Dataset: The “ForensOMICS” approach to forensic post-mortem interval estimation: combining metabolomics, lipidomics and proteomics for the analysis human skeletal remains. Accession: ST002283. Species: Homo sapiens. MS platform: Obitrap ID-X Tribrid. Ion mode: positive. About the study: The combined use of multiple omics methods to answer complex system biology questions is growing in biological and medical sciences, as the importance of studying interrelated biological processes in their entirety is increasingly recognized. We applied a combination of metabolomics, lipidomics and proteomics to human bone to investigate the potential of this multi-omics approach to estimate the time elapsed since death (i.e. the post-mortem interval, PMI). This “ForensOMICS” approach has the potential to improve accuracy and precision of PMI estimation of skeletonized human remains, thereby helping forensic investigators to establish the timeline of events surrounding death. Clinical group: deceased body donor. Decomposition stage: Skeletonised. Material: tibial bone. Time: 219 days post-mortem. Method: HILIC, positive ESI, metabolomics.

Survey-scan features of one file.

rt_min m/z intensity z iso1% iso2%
1.77 668.479 1.6e5 - - -
1.77 443.334 1.6e5 - - -
1.77 335.278 1.5e5 - - -
1.77 687.429 1.5e5 - - -
1.77 352.305 1.5e5 - - -
1.77 291.215 1.5e5 - - -
1.77 493.648 1.4e5 - - -
1.77 349.294 1.4e5 - - -
1.77 410.347 1.3e5 - - -
1.77 304.299 1.3e5 - - -
1.77 410.373 1.3e5 - - -
1.77 607.092 1.1e5 - - -
1.77 568.733 1.1e5 - - -
1.77 191.179 1.1e5 - - -
1.77 360.237 1.1e5 - - -
1.77 283.189 1.0e5 - - -
1.77 480.390 1.0e5 - - -
1.77 436.362 9.8e4 - - -
1.77 311.220 8.8e4 - - -
1.77 466.372 8.7e4 - - -
1.77 275.257 8.7e4 - - -
1.77 522.999 8.0e4 - - -
1.78 173.153 2.3e5 - - -
1.78 791.617 1.2e5 - - -
1.79 277.236 1.3e5 - - -
1.80 370.331 1.2e5 - - -
1.81 100.521 1.6e5 - - -
1.81 732.508 1.6e5 - - -
1.81 100.523 1.4e5 - - -
1.81 799.553 1.3e5 - - -
1.81 100.634 9.0e4 - - -
1.81 279.194 8.4e4 - - -
1.81 100.632 8.3e4 - - -
1.82 768.536 2.3e5 2 75 -
1.82 620.435 2.0e5 - - -
1.82 541.415 1.8e5 - - -
1.82 576.409 1.8e5 - - -
1.83 305.148 2.0e5 - - -
1.83 372.347 1.3e5 - - -
1.84 791.051 2.2e5 - - -
